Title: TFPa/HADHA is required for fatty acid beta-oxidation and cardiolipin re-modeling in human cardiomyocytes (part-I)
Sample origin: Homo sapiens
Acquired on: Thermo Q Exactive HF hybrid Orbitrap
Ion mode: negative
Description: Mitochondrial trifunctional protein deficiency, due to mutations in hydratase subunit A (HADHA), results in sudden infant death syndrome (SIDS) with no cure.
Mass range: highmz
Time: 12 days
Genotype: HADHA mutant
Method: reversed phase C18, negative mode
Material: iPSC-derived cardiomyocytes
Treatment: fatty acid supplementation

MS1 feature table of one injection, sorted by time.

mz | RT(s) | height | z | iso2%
1482.0981 | 379 | 2.5e4 | - | -
1559.9253 | 379 | 2.3e4 | - | -
1350.9323 | 379 | 2.2e4 | 1 | -
1277.8921 | 380 | 4.8e4 | 1 | -
1563.1698 | 380 | 1.2e5 | - | -
1558.9223 | 380 | 5.1e4 | - | -
1541.2040 | 380 | 5.0e4 | - | -
1497.1543 | 380 | 4.1e4 | - | -
1558.9693 | 380 | 3.9e4 | - | -
1391.9823 | 380 | 3.4e4 | 1 | 59
1630.1066 | 381 | 2.7e4 | 1 | -
1584.1629 | 381 | 1.8e5 | 1 | 28
1347.1378 | 381 | 7.9e4 | - | -
1422.1664 | 381 | 7.1e4 | 1 | 45
1538.1527 | 381 | 6.6e4 | - | -
1540.2072 | 381 | 6.0e4 | - | -
1539.1793 | 381 | 5.8e4 | - | -
1399.0940 | 381 | 3.0e4 | 1 | 55
1429.1906 | 381 | 2.4e4 | 1 | -
1636.1147 | 381 | 2.4e4 | 1 | -
1402.1647 | 381 | 2.3e4 | 1 | 47
1608.1888 | 381 | 9.6e4 | 1 | -
1766.3005 | 381 | 3.4e4 | 1 | 67
1528.1115 | 381 | 3.3e4 | 1 | -
1953.3813 | 381 | 2.6e4 | 1 | 94
1928.3705 | 381 | 2.3e4 | - | -
1346.1339 | 382 | 9.2e4 | - | -
1553.2122 | 382 | 8.2e4 | - | -
1569.1231 | 382 | 5.9e4 | 1 | -
1741.2883 | 382 | 4.7e4 | - | -
1518.1892 | 382 | 4.5e4 | 1 | 34
1348.1420 | 382 | 3.7e4 | 1 | -
1521.1375 | 382 | 2.8e4 | - | -
1593.2047 | 382 | 1.4e5 | 1 | 35
1592.2008 | 383 | 1.5e5 | - | -
1610.2001 | 383 | 7.8e4 | 1 | -
1916.3743 | 383 | 7.1e4 | - | -
1700.2202 | 383 | 5.4e4 | 1 | 77
1740.2843 | 383 | 5.1e4 | - | -
1320.1180 | 383 | 3.7e4 | 1 | 41
1676.1885 | 383 | 3.6e4 | 1 | 71
1742.2959 | 383 | 2.8e4 | - | -
1968.3303 | 383 | 2.7e4 | 1 | 100
1215.7819 | 383 | 1.0e5 | 1 | 25
1646.2637 | 383 | 6.0e4 | 1 | 48
1940.4047 | 383 | 5.8e4 | 1 | 62
1994.3565 | 383 | 3.5e4 | 1 | 89
1632.2551 | 383 | 2.7e4 | 1 | 57
1714.2631 | 383 | 2.3e4 | 1 | -
1596.1850 | 383 | 2.2e4 | - | -
1860.3235 | 383 | 7.6e4 | 1 | -
1906.3556 | 383 | 3.9e4 | - | -
1622.2409 | 383 | 3.8e4 | 1 | -
1900.3625 | 383 | 2.2e4 | 1 | 94
1738.2967 | 383 | 2.2e4 | 1 | -
1442.1936 | 383 | 2.6e4 | - | -
1214.7761 | 384 | 8.1e4 | - | -
1235.7688 | 384 | 6.1e4 | 1 | -
1878.3356 | 384 | 3.5e4 | 1 | -
1478.0896 | 384 | 3.3e4 | 1 | -
1648.2758 | 384 | 2.7e4 | - | -
1274.7972 | 384 | 1.7e5 | 1 | 29
1248.7812 | 384 | 1.2e5 | - | -
1260.7813 | 384 | 1.2e5 | 1 | 34
1544.2015 | 384 | 8.6e4 | 1 | -
1904.3495 | 384 | 6.3e4 | 1 | -
1636.2294 | 384 | 5.0e4 | 1 | 59
1930.3658 | 384 | 4.7e4 | 1 | 63
1452.1655 | 384 | 3.8e4 | - | -
1917.3780 | 384 | 3.2e4 | - | -
1251.7531 | 384 | 2.9e4 | 1 | 43
1443.1999 | 384 | 2.8e4 | - | -
1450.1602 | 385 | 9.3e4 | 1 | -
1810.3086 | 385 | 1.5e5 | - | -
1542.1881 | 385 | 1.4e5 | 1 | -
1504.1069 | 385 | 9.6e4 | 1 | -
1812.3157 | 385 | 9.5e4 | - | -
1249.7851 | 385 | 8.9e4 | 1 | -
1234.7658 | 385 | 8.2e4 | - | -
1890.3572 | 385 | 5.9e4 | - | -
1570.2129 | 385 | 5.3e4 | 1 | -
1625.1897 | 385 | 3.8e4 | - | -
1373.8444 | 385 | 3.6e4 | - | -
1918.3328 | 385 | 2.6e4 | 1 | 86
1270.1038 | 385 | 2.5e4 | 1 | -
1470.1255 | 385 | 2.4e4 | - | -
1568.2089 | 385 | 7.4e4 | 1 | -
1368.1678 | 385 | 2.9e4 | - | -
1811.3118 | 385 | 1.7e5 | - | -
1428.0755 | 385 | 1.2e5 | - | -
1408.1030 | 385 | 1.0e5 | 1 | -
1476.1797 | 385 | 9.9e4 | 1 | 44
1337.8666 | 385 | 8.7e4 | 1 | 38
1862.3364 | 385 | 8.3e4 | 1 | 64
1474.1228 | 385 | 6.3e4 | 1 | -
1523.1218 | 385 | 6.0e4 | - | -
1397.8887 | 385 | 4.7e4 | 1 | 34
1813.3190 | 385 | 3.7e4 | - | -
1496.1047 | 385 | 3.4e4 | 1 | -
1375.8449 | 385 | 2.7e4 | 1 | -
1492.0880 | 385 | 2.3e4 | 1 | -
1650.2100 | 385 | 2.2e4 | - | -
1891.3625 | 386 | 2.5e4 | - | -
1444.2078 | 386 | 2.4e4 | 1 | 40
1429.0796 | 386 | 1.0e5 | 1 | 22
1506.1225 | 386 | 1.9e5 | 1 | -
1562.1881 | 386 | 1.4e5 | 1 | -
1311.8514 | 386 | 6.8e4 | 1 | 33
1366.1607 | 386 | 6.3e4 | 1 | -
1554.2237 | 386 | 5.7e4 | 1 | -
1392.1765 | 386 | 5.3e4 | 1 | 41
1590.0973 | 386 | 3.7e4 | 1 | -
1374.8462 | 386 | 3.4e4 | - | -
1371.8793 | 386 | 3.3e4 | 1 | -
1340.1450 | 386 | 3.1e4 | 1 | 50
1347.8258 | 386 | 2.6e4 | 1 | 59
1503.1979 | 387 | 9.9e4 | - | -
1435.1233 | 387 | 9.3e4 | - | -
1586.1911 | 387 | 4.8e4 | 1 | -
1504.2003 | 387 | 4.4e4 | 1 | -
1502.1968 | 387 | 1.2e5 | - | -
1592.1103 | 387 | 4.2e4 | 1 | -
1614.1351 | 387 | 3.0e4 | 1 | -
1617.1241 | 387 | 3.0e4 | 1 | -
1571.1287 | 387 | 2.9e4 | - | -
1564.0916 | 388 | 4.2e4 | 1 | 89
1531.1290 | 388 | 9.5e4 | - | -
1538.0706 | 388 | 4.1e4 | 1 | -
1544.1087 | 388 | 3.5e4 | 1 | -
1500.1376 | 388 | 1.9e5 | 1 | -
1518.1133 | 388 | 7.4e4 | 1 | 62
1522.1181 | 388 | 6.9e4 | - | -
1601.1709 | 388 | 6.3e4 | - | -
1570.1261 | 388 | 4.1e4 | - | -
1530.1252 | 389 | 9.1e4 | - | -
1375.0954 | 389 | 5.9e4 | 1 | -
1562.0954 | 389 | 5.6e4 | 1 | -
1543.0991 | 389 | 2.9e4 | - | -
1606.0891 | 389 | 2.7e4 | 1 | 104
1453.0667 | 389 | 2.3e4 | - | -
1578.1771 | 389 | 1.8e5 | 1 | 39
1496.1478 | 389 | 1.3e5 | 1 | 50
1537.1743 | 389 | 6.4e4 | 1 | -
1487.1499 | 389 | 5.6e4 | 1 | 75
1557.1371 | 389 | 6.3e4 | - | -
1630.1327 | 389 | 5.6e4 | 1 | 86
1588.1363 | 389 | 2.9e4 | - | -
1609.1183 | 389 | 2.8e4 | 1 | 74
1598.1521 | 390 | 5.2e4 | 1 | -
1586.1514 | 390 | 3.9e4 | 1 | -
1574.1530 | 390 | 7.0e4 | 1 | -
1564.1744 | 390 | 6.6e4 | 1 | 64
1556.1368 | 390 | 6.4e4 | - | -
1620.1908 | 390 | 4.3e4 | - | -
1622.1989 | 390 | 2.9e4 | - | -
1530.2347 | 391 | 1.5e5 | 1 | 65
1700.2831 | 391 | 1.4e5 | 1 | 47
1323.8507 | 391 | 1.3e5 | - | -
1502.1513 | 391 | 9.5e4 | 1 | 34
1768.3121 | 391 | 9.3e4 | 1 | 70
1674.2612 | 391 | 4.2e4 | 1 | 54
1373.1551 | 391 | 4.0e4 | - | -
1349.8666 | 391 | 3.6e4 | 1 | 35
1377.0981 | 391 | 3.4e4 | 1 | -
1436.1272 | 391 | 3.2e4 | 1 | -
1308.1192 | 391 | 2.3e4 | 1 | 63
1623.2390 | 391 | 1.6e5 | - | -
1383.8720 | 391 | 6.6e4 | 1 | 38
1632.2663 | 391 | 5.5e4 | 1 | -
1667.2215 | 391 | 3.2e4 | 1 | 80
1742.3028 | 391 | 2.5e4 | - | -
1673.2528 | 391 | 2.2e4 | - | -
1691.2649 | 391 | 1.6e5 | 1 | 59
1324.8547 | 391 | 1.1e5 | 1 | -
1296.1185 | 391 | 9.2e4 | 1 | 41
1677.2511 | 391 | 6.4e4 | 1 | 47
1627.2842 | 391 | 6.4e4 | 1 | -
1579.2563 | 391 | 5.2e4 | 1 | 109
1649.2513 | 391 | 2.6e4 | - | -
1369.8546 | 391 | 2.3e4 | - | -
1631.2596 | 391 | 2.2e4 | - | -
1598.2579 | 392 | 1.1e5 | 1 | 59
1606.2653 | 392 | 7.5e4 | 1 | -
1364.1444 | 392 | 6.7e4 | 1 | -
1372.1492 | 392 | 5.1e4 | - | -
1489.1860 | 392 | 4.3e4 | 1 | -
1601.2195 | 392 | 3.6e4 | - | -
1440.1762 | 392 | 3.0e4 | - | -
1699.3714 | 392 | 2.6e4 | - | -
1520.2466 | 392 | 2.5e4 | - | -
1829.3962 | 392 | 2.2e4 | 1 | 83
1739.3442 | 392 | 4.6e4 | - | -
1546.2612 | 392 | 2.3e4 | - | -
1517.2359 | 392 | 2.0e5 | 1 | 41
1593.2620 | 392 | 1.5e5 | - | -
1515.2225 | 392 | 1.4e5 | - | -
1415.8987 | 392 | 5.6e4 | 1 | -
1539.2638 | 392 | 4.4e4 | 1 | -
1443.1190 | 392 | 4.3e4 | 1 | 64
1614.2834 | 392 | 4.1e4 | - | -
